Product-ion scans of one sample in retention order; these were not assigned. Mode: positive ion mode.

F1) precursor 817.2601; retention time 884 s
184.0109:23 341.1683:5 461.1942:4 463.1945:5 476.1995:5 543.4475:4 547.4915:7 554.2637:4 599.5914:4 688.3474:5 692.5560:4 714.2307:4 728.9219:4 729.5345:4 731.5924:6 736.4981:4 743.1038:6 754.6763:5 757.2229:26 758.4255:5 759.3342:7 773.3267:4 774.8378:5 781.4965:10 785.3917:4 796.8251:7 799.3936:100 800.5043:28

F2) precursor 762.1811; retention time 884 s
147.0659:18 149.0450:29 184.0735:33 207.0326:5 221.0842:14 223.0641:18 225.0425:9 267.0002:8 281.0512:34 285.0106:12 299.0626:12 326.9651:6 341.0183:14 344.9781:7 355.0700:29 359.0313:5 400.9847:100 415.0369:20 416.1887:8 418.9940:18 460.4511:6 460.9521:10 475.0038:35 478.4656:5 489.0551:16 534.9703:11 640.3993:7 703.3965:8

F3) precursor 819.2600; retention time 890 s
184.0594:22 282.8843:5 432.3781:3 597.4054:4 673.3785:3 675.5515:3 678.5481:7 679.5310:9 699.8396:8 703.5880:3 727.2804:5 731.5759:6 734.5341:5 735.1522:5 745.3826:4 756.5066:7 758.8948:12 759.5921:19 760.4622:9 761.5891:9 775.7974:4 783.5056:14 784.6558:4 785.6068:23 789.0237:4 800.6503:22 801.5613:100 802.6130:8

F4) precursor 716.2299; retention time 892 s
147.0658:5 149.0450:9 163.0607:3 207.0324:5 221.0845:6 223.0639:14 225.0433:6 237.0794:64 266.9991:22 281.0512:30 285.0097:20 297.0835:2 299.0620:14 311.0987:4 341.0180:58 355.0702:100 359.0287:25 371.1001:6 415.0364:3 429.0890:16

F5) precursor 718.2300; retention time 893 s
149.0448:15 223.0641:22 225.0558:9 237.0793:98 238.0802:23 239.0763:32 266.9991:19 267.9989:10 268.9948:10 281.0512:35 282.0511:13 283.0484:19 285.0096:20 286.0102:12 287.0072:13 299.0613:15 341.0177:49 342.0188:28 343.0153:55 355.0701:90 356.0715:47 357.0677:100 359.0292:17 360.0284:12 361.0254:18 429.0869:10 430.0926:9 431.0866:23

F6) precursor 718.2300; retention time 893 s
223.1170:4 281.0152:5 283.0609:5 297.1642:5 298.1765:3 299.0724:3 340.9681:3 343.0801:4 355.0556:15 356.0474:10 357.1321:17 371.0666:15 372.0449:9 373.0742:18 429.0563:48 430.0781:37 431.0540:100 445.1212:17 446.1512:15 447.0803:31 505.1490:3 521.0809:8 652.2560:3 653.1243:10 667.4938:4 668.9961:87 682.0023:3 683.1266:64

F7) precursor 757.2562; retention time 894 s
183.9953:54 261.1725:19 269.3293:27 359.1440:18 401.1658:18 451.3020:25 503.2947:17 507.3582:36 544.3539:23 582.3801:18 599.2625:17 645.8447:18 671.5726:28 672.3491:61 678.9553:20 683.4244:20 696.7591:30 697.5617:55 698.4298:61 703.3674:25 713.1616:43 714.7426:41 721.9430:18 723.2798:22 738.8038:100 739.6351:64 740.4909:20 748.2606:19

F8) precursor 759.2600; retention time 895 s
184.1143:100 281.0346:23 296.9628:10 309.2871:9 416.2055:10 434.0980:9 504.1638:14 535.6149:21 536.7662:15 567.8001:12 600.4874:11 618.4797:17 659.6986:10 670.7587:15 673.3659:11 674.4737:14 682.1116:9 696.6215:22 699.3156:56 700.2862:22 701.4266:14 714.9189:10 723.6754:18 727.4628:18 740.5231:28 741.4143:70 742.1466:10 750.2559:16

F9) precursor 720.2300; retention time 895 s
94.0101:4 141.1371:3 184.0737:100 225.0595:5 237.0795:22 238.0800:13 239.0762:22 266.9939:3 268.9956:10 281.0505:5 282.0518:4 283.0486:14 287.0048:5 301.0612:5 341.0150:5 342.0197:8 343.0171:23 344.0166:8 345.0144:9 355.0725:12 356.0709:15 357.0682:40 358.0678:19 359.0656:18 361.0254:6 362.0251:4 431.0805:4 433.0798:4

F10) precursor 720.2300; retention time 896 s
184.0023:19 283.0745:11 299.1206:8 354.9954:11 356.0731:8 357.0712:24 358.0284:10 359.0780:9 373.0510:26 374.0941:10 375.1111:10 429.0255:14 430.0784:17 431.0323:95 432.0795:49 433.0273:73 446.0407:11 447.0397:34 448.0853:16 448.9961:34 523.0904:10 655.1090:14 670.2327:30 671.0839:100 684.3455:12 685.1444:76 701.5442:15 702.4917:13

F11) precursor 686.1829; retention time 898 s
182.9688:6 184.1315:6 220.9729:5 237.0808:7 239.0894:9 355.0002:5 370.9808:8 384.1867:6 385.2237:7 386.4352:5 411.2002:6 429.0504:7 430.3860:10 431.0583:15 496.2625:5 523.3911:7 585.2776:6 601.0307:5 624.4753:5 625.8589:5 626.4785:7 628.3755:6 642.5929:6 651.4389:6 652.3748:7 667.4846:27 668.6780:100 669.4132:43

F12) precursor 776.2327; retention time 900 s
207.0402:5 222.9304:7 266.9563:4 280.9911:40 297.0562:16 340.9249:12 354.9343:36 371.0349:43 389.0267:9 428.9872:53 444.9531:50 502.9660:82 519.1191:17 591.3202:5 635.4784:12 651.4462:4 713.4455:5 715.6066:6 716.4572:6 717.3545:13 725.1470:6 738.9916:7 740.3622:40 741.0605:100 757.5369:10 758.5245:14 759.4283:7 767.5941:4

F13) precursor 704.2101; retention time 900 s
147.0660:3 149.0451:5 207.0327:7 223.0639:31 225.0443:9 266.9995:20 281.0513:35 285.0098:20 297.0823:2 299.0620:15 341.0182:29 355.0704:100 359.0287:13 371.1015:5 429.0890:7

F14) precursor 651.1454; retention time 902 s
147.0659:36 149.0451:60 167.0556:4 207.0326:15 221.0848:100 225.0433:25 239.0954:22 266.9997:13 281.0513:23 285.0099:12 299.0621:8 324.9846:2 341.0186:40 355.0710:25 359.0294:17 400.9854:65 415.0403:2 418.9951:13 458.9765:3 475.0040:32

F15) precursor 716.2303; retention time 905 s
147.0659:5 149.0452:8 163.0609:2 207.0331:6 221.0855:5 223.0640:14 225.0432:8 237.0796:58 266.9995:17 281.0512:29 285.0100:16 299.0621:13 311.0974:2 341.0184:50 355.0705:100 359.0287:22 371.1029:5 415.0356:3 429.0895:14

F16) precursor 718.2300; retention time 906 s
147.0657:11 149.0453:14 223.0649:13 225.0441:8 237.0794:88 238.0805:27 239.0761:29 267.0000:21 268.9962:12 281.0517:34 282.0520:13 283.0487:15 285.0098:19 287.0074:13 294.1473:8 299.0622:14 301.0614:12 341.0179:54 342.0189:24 343.0150:50 355.0703:100 356.0710:48 357.0681:99 359.0295:29 360.0306:8 361.0278:19 431.0903:19 592.2604:7

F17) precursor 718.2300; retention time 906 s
223.0180:3 280.9536:9 282.0574:4 282.9746:5 297.0107:5 299.0344:7 340.9888:4 341.9421:3 342.9624:7 354.9588:14 355.9816:10 357.0723:19 370.9717:12 372.0558:10 372.9896:19 428.9826:48 429.9849:34 430.9739:100 445.0290:21 446.0193:13 446.9929:43 504.9450:4 520.2108:5 521.0974:7 653.0110:9 667.7192:6 668.8812:90 683.0106:60

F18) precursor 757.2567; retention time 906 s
183.9309:19 327.2130:31 399.2877:23 403.1179:20 418.3130:19 476.2172:20 480.7886:54 568.5577:41 575.6235:59 579.4426:25 593.4803:38 599.7687:44 615.4644:21 633.6873:22 672.2457:56 673.1487:22 675.8234:26 680.5336:30 694.0234:23 696.8731:46 698.2524:55 700.7396:42 711.4405:27 721.9396:20 728.6014:19 738.6970:59 739.6447:100 740.6340:23

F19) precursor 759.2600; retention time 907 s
184.1658:91 283.1720:15 339.2824:36 396.7589:15 423.3751:18 425.2811:35 496.4851:28 503.4847:15 504.0970:17 506.2513:19 561.5244:22 573.4590:17 578.1385:17 581.2632:23 582.6020:18 617.8920:23 618.6411:44 655.3680:17 658.5718:24 671.7307:15 672.9684:56 673.8777:33 699.4410:45 700.5586:100 701.4480:48 715.1597:22 740.4872:83 741.7277:87

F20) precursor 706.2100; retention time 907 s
149.0450:8 207.0325:8 209.0298:5 223.0638:46 224.0644:10 225.0583:20 227.0423:5 266.9995:21 268.0000:11 268.9964:14 281.0512:37 282.0511:14 283.0486:23 285.0101:18 286.0086:9 287.0077:11 299.0616:17 300.0610:7 301.0595:8 341.0171:23 342.0175:12 343.0161:26 355.0703:81 356.0704:45 357.0681:100 359.0281:12 361.0273:13 431.0882:9

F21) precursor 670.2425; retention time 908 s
93.9719:5 112.8789:5 148.1036:6 180.9007:5 184.0721:8 207.0314:8 221.0832:9 223.0625:8 243.8057:6 251.0839:6 257.2338:7 267.0008:20 281.0513:34 283.2637:15 285.0114:15 295.1864:6 299.0633:7 305.8901:6 341.0190:13 355.0707:100 359.0298:9 501.2611:7 543.2504:5 563.6138:6 594.6029:6

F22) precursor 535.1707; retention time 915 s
138.9403:5 296.0869:4 329.1220:10 341.1666:6 343.2684:4 371.2846:7 414.7649:5 447.2480:21 448.2744:54 450.2974:6 453.0887:9 461.1604:12 474.3182:6 475.2303:8 477.2763:8 492.4870:7 493.2859:5 495.5830:4 499.1875:7 500.3791:8 503.3478:8 505.4164:4 516.5979:26 517.2505:100 518.2168:33 522.6896:6 526.1368:11 526.8376:38

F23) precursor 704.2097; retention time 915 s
133.0862:6 133.0966:2 149.0447:5 184.0735:22 205.8288:2 207.0328:7 223.0637:34 225.0443:7 256.9640:3 266.9993:21 281.0513:31 285.0103:18 297.0791:2 299.0617:16 341.0181:29 355.0702:100 359.0287:13 371.1012:7 429.0904:8

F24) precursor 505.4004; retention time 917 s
133.0851:16 137.0557:16 147.0656:50 149.0449:100 151.0416:29 197.0794:16 221.0832:22 231.9924:13 259.8237:13 266.1888:14 281.0509:39 282.0532:23 283.0489:82 299.0604:18 301.0591:20 308.9213:16 320.0785:14 324.7785:15 328.9632:49 339.0340:13 341.1386:14 343.0139:23 346.9731:32 388.9013:15 417.0372:68 418.8334:13 431.1848:15 466.7211:14

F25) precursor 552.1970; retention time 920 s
195.2141:3 239.0734:6 240.1770:4 314.2758:4 358.3216:5 371.1458:7 380.3387:5 421.3128:5 454.2423:6 464.0321:8 465.2196:5 470.2432:5 478.2885:5 491.5861:8 492.3843:11 493.5033:9 494.3478:4 495.1375:30 496.1835:55 516.2485:4 517.2099:10 520.4294:5 533.4089:30 534.4171:87 535.4108:100 536.6840:5 540.9249:5 543.3325:10

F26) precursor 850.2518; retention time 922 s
110.0781:5 130.1127:4 146.9815:8 147.0645:8 149.0454:11 172.1089:5 184.0734:34 194.8572:4 223.0642:15 225.0435:8 243.1768:4 266.9992:22 281.0509:32 285.0086:16 299.0613:13 316.0157:5 341.0182:46 355.0700:99 359.0289:15 372.2123:5 429.0848:12 430.8348:5 556.0061:6 666.5801:30 667.5254:100 667.6179:7 771.8640:5 791.5208:31

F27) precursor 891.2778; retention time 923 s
302.9576:68 542.5654:13 545.1801:44 546.1478:13 592.2394:100 593.3559:39 609.4908:36 619.4111:23 620.2208:15 631.5972:16 648.3506:11 666.3991:30 728.6297:15 729.4783:24 764.5630:12 802.4825:16 805.1350:14 806.3528:31 813.6669:14 816.4365:79 817.6151:54 831.1561:46 832.0241:15 832.6818:36 860.3023:10 870.2782:9 872.6092:32 873.7252:30

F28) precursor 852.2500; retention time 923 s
184.0731:3 265.0081:4 266.9995:3 272.2959:2 281.0509:4 283.0191:100 285.0104:2 299.0619:2 341.0170:2 343.0161:2 355.0703:11 356.0714:4 357.0680:7 570.5471:27 592.5325:3 668.5269:5 669.5364:2

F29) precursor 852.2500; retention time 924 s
267.0539:6 281.0143:14 282.0214:6 282.9573:40 340.9684:10 355.0028:50 356.0273:26 357.0346:39 371.0535:18 372.0607:11 373.0542:12 429.0507:14 430.0154:10 431.0477:13 445.0197:13 446.0609:8 447.0676:15 502.9627:8 504.0408:7 505.0379:16 521.0731:5 570.5209:13 578.1047:6 579.0797:8 592.4971:12 792.4473:13 816.2573:23 817.1078:100

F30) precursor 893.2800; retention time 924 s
267.1075:26 449.0806:29 506.1157:30 569.8022:33 593.3162:44 603.2151:24 607.4116:45 608.6293:33 610.4969:32 611.4448:39 620.1641:35 621.2748:68 632.5532:35 650.3442:50 679.8434:49 701.5389:36 713.2907:28 761.6161:41 807.3864:51 808.7202:32 818.5418:100 833.3480:54 834.5465:65 843.4681:45 856.4748:36 874.7944:46 875.5845:98 884.1505:27

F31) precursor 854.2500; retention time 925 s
266.9781:5 280.9696:5 282.9598:25 283.9963:6 343.0314:5 355.0172:20 356.0137:18 356.9982:42 358.0126:16 358.9734:11 370.9908:8 372.9940:13 375.1664:5 431.0107:8 432.0510:6 433.0670:5 446.0299:5 447.1058:15 449.0949:9 505.1176:14 506.0267:7 507.0929:8 571.4213:8 581.0204:8 593.5555:11 803.1266:5 818.1758:18 819.0615:100

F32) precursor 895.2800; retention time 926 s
324.9251:62 372.2379:40 449.1259:84 451.2735:34 525.0686:100 543.3483:31 558.1944:27 565.2735:25 603.5380:57 623.1295:46 635.5573:79 652.4128:35 687.2276:29 724.2100:62 809.8381:31 810.5222:85 811.7673:57 818.9545:28 824.5961:75 832.4958:30 835.5107:41 836.7324:46 850.6819:32 859.8005:57 873.9714:53 874.6328:53 877.4590:96 879.0983:68

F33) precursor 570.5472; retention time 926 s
121.1203:6 123.0047:6 125.0837:2 134.9620:11 137.0058:6 144.1137:2 149.0472:5 151.0503:4 153.0150:5 158.1916:3 163.1574:4 172.1632:3 207.1681:5 225.1461:49 254.2607:25 272.2606:100 283.2316:3 328.3015:15 371.1735:7 496.5137:14 514.5074:5 552.3895:3 553.4260:8

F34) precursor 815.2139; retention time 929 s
184.0630:45 291.9151:12 519.2848:14 535.3325:10 570.4265:14 573.1224:18 634.4146:11 666.3605:11 690.3401:56 691.4229:68 696.3641:9 708.5947:31 728.6993:15 730.1295:28 731.1371:12 743.4387:10 754.7440:26 755.5847:27 756.2679:40 765.2562:10 769.4519:10 780.5541:9 782.2697:9 796.6351:82 797.4874:100 798.7462:20 806.3107:14 807.3016:15

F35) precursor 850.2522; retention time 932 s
149.0455:9 184.8638:5 223.0629:13 266.9999:21 268.8008:4 281.0509:33 285.0099:20 299.0626:21 341.0182:52 349.9233:4 355.0703:100 359.0294:23 429.0878:15 516.3995:5 567.0698:5 666.5658:5 669.7136:5 674.8851:5

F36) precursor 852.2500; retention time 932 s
266.9440:5 268.9559:5 280.9771:11 282.1377:5 282.9973:6 299.0062:4 340.9108:7 354.9626:55 355.9753:31 356.9467:40 370.9517:14 372.0536:8 373.0167:5 429.1138:12 430.1239:7 430.9988:16 445.0114:14 446.0352:8 447.0922:11 502.9562:9 503.9622:6 505.0388:21 521.1443:5 577.1450:5 578.3832:7 579.1373:8 815.8071:11 816.9553:100

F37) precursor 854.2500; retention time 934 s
268.9663:6 281.0687:8 282.9970:12 284.0618:5 342.9928:6 354.9825:31 356.0447:18 357.0378:47 358.0496:13 359.0459:10 371.1129:7 373.1447:11 431.0784:11 432.1255:9 446.1964:6 447.0977:14 448.0441:7 449.2150:9 505.0288:15 506.0671:6 507.1544:12 523.1724:6 579.0795:10 580.2888:5 581.1007:7 817.0892:6 818.5029:36 819.1382:100

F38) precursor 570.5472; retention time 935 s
120.9955:5 123.1023:5 125.0941:3 134.9782:10 137.0241:6 148.9973:6 151.1241:5 153.0731:3 158.1635:4 163.1534:3 172.2194:4 207.1812:5 209.1842:2 225.1915:48 272.3318:100 328.3397:15 371.1797:5 496.5826:17 514.3146:12 552.7853:2 553.4469:6

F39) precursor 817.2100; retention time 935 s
184.0404:43 267.9894:8 280.9402:7 353.2518:15 355.1732:17 356.0435:14 357.1704:7 359.1132:9 371.4561:9 397.3487:9 518.2300:17 535.3996:8 575.3774:7 655.0263:12 669.5045:19 673.2986:19 693.6832:10 696.9756:19 717.1151:7 728.9680:13 731.9289:12 739.4077:16 758.7713:10 771.9196:8 779.9334:8 798.5709:9 799.5620:100 800.7431:47

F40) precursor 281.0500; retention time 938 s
71.0868:4 126.1262:10 133.0832:6 137.0692:4 140.0097:6 149.1230:7 153.0820:7 161.1096:5 164.9515:10 166.0661:10 167.1873:5 170.0716:4 180.2339:31 183.1362:4 205.0517:11 206.0933:15 207.1036:33 211.2054:6 220.9355:10 223.1320:5 237.0198:5 238.1177:3 239.0585:8 245.3067:8 251.0140:5 263.2514:100 264.2525:10 265.1335:14

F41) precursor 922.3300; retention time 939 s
334.9210:64 354.9816:57 356.0358:74 357.0223:35 430.0454:20 505.0590:34 591.1144:26 626.1344:19 630.5988:20 699.8361:32 786.5168:63 789.8021:25 816.2387:25 817.1770:64 819.4967:22 836.1998:28 847.4077:26 859.4880:21 861.5624:49 862.4325:77 864.6221:35 878.4257:21 886.5490:29 895.3951:49 902.3068:21 903.5320:38 904.6571:100 905.6633:55

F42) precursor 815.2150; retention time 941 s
183.9304:26 265.0938:8 355.0231:14 503.3250:9 506.8295:8 520.8045:19 521.7837:9 526.1531:14 573.1628:100 589.3983:8 610.5433:26 611.5388:7 626.4257:7 648.4657:7 678.7937:8 690.5513:27 691.4253:78 727.2395:10 728.4265:30 729.5395:8 730.1732:10 755.4457:26 756.6815:11 779.4360:7 783.5460:9 785.4733:8 796.6403:38 797.4433:57

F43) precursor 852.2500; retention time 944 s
266.9825:8 281.0616:13 283.0430:9 341.0352:6 342.0098:6 342.8906:6 355.0452:58 356.0641:32 357.0291:57 371.1875:23 372.0446:6 373.1418:17 429.1303:18 430.0224:9 431.1735:17 445.0705:16 446.0370:9 447.1125:18 503.2335:7 505.0801:30 521.1103:7 578.5061:9 579.1977:12 595.2433:5 815.2418:12 816.5131:55 817.1547:100 834.3972:10

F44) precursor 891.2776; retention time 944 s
294.7023:19 312.3376:20 385.0360:12 528.3475:23 557.5378:12 574.4396:10 628.5076:18 647.3751:11 649.1468:15 668.3711:11 691.7662:27 701.2747:9 761.3099:9 762.2839:31 787.6143:16 802.4692:29 804.5878:26 805.5425:44 825.3687:15 831.5120:100 832.5323:91 833.5301:50 847.0744:48 853.2761:10 855.7527:40 861.1254:24 872.4502:44 875.9778:12

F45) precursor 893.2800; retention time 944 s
286.8836:30 301.0497:19 306.1871:29 387.1725:18 423.1829:10 433.7839:9 492.4806:24 504.9959:36 523.0098:13 549.3837:15 565.3265:12 618.4531:16 641.1590:16 645.3832:9 659.2492:39 701.4459:25 729.3480:17 731.4997:17 814.5827:30 817.4303:31 820.1087:10 828.9302:15 833.2896:25 834.8374:29 857.0977:47 859.1774:26 861.7125:100 874.7910:4

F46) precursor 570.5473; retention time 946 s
121.0770:4 123.0225:7 125.0627:3 134.9697:10 137.0847:4 149.0220:6 151.0744:4 153.0156:3 158.1688:3 163.1547:4 172.1294:3 207.2353:5 225.1452:51 253.2956:3 254.2502:20 272.2497:100 273.1209:2 283.3112:3 328.2861:14 496.4563:15 514.3188:6

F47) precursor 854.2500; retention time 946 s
281.0292:6 283.0201:5 284.0441:7 355.0412:19 356.0756:21 357.0344:36 357.9503:12 358.9050:14 371.0336:5 372.0529:6 373.0104:11 430.0614:6 431.0604:9 432.1296:6 446.1801:7 447.0516:15 448.0598:5 449.0446:6 505.0543:7 506.1363:9 506.9890:5 580.0039:5 580.9587:4 817.4280:10 818.9024:100 819.5215:5 836.6497:9 837.4807:10

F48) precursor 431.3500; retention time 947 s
151.0433:6 163.0804:5 165.0842:27 166.1177:14 167.0341:100 177.0189:4 181.0526:5 191.0667:6 193.0497:7 203.0928:5 205.1404:6 206.2350:6 207.1137:24 209.1854:4 217.1834:5 219.1534:4 221.1252:11 235.1164:6 249.1948:4 263.2851:4 291.2735:6 343.0755:4 385.3488:4 395.3078:4 402.3433:7 403.3506:28 412.3755:9 413.3462:60

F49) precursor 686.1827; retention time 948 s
149.0451:2 207.0325:11 223.0638:55 225.0432:13 266.9993:14 281.0512:62 285.0098:12 297.0828:6 299.0619:26 341.0182:15 355.0703:100 359.0287:7 371.1009:4 429.0889:16

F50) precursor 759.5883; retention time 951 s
183.9963:71 221.0898:13 281.0584:30 282.0716:17 355.1462:14 429.1136:18 430.0454:15 493.2404:15 504.2368:15 570.4828:22 572.4997:15 574.4373:16 618.5663:25 619.8746:14 621.3616:15 638.3660:19 685.7398:16 699.2707:28 700.3480:81 701.3724:100 723.3800:20 729.4458:20 730.1927:33 733.6782:21 741.3183:97 742.5677:60 743.9466:29 750.6041:14

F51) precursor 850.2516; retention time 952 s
107.1020:6 146.1573:6 149.0440:10 159.8801:6 184.0727:31 223.0633:11 251.7749:6 267.0000:10 281.0503:27 285.0104:16 299.0591:11 341.0185:25 355.0702:100 359.0264:11 530.5196:7 546.7812:7 568.1824:7 601.8743:6 603.4438:7 666.5158:14 667.5262:71 680.5955:7 791.5259:19 827.2998:6

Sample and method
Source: Homo sapiens
Acquired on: LTQ Velos ETD
Study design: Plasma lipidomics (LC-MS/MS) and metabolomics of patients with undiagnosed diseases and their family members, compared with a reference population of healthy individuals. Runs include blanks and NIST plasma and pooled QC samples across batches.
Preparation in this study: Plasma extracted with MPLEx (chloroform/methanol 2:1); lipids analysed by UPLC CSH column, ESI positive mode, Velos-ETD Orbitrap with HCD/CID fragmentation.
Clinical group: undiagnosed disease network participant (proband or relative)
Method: LC-MS/MS lipidomics, positive mode
Material: blood plasma
Title: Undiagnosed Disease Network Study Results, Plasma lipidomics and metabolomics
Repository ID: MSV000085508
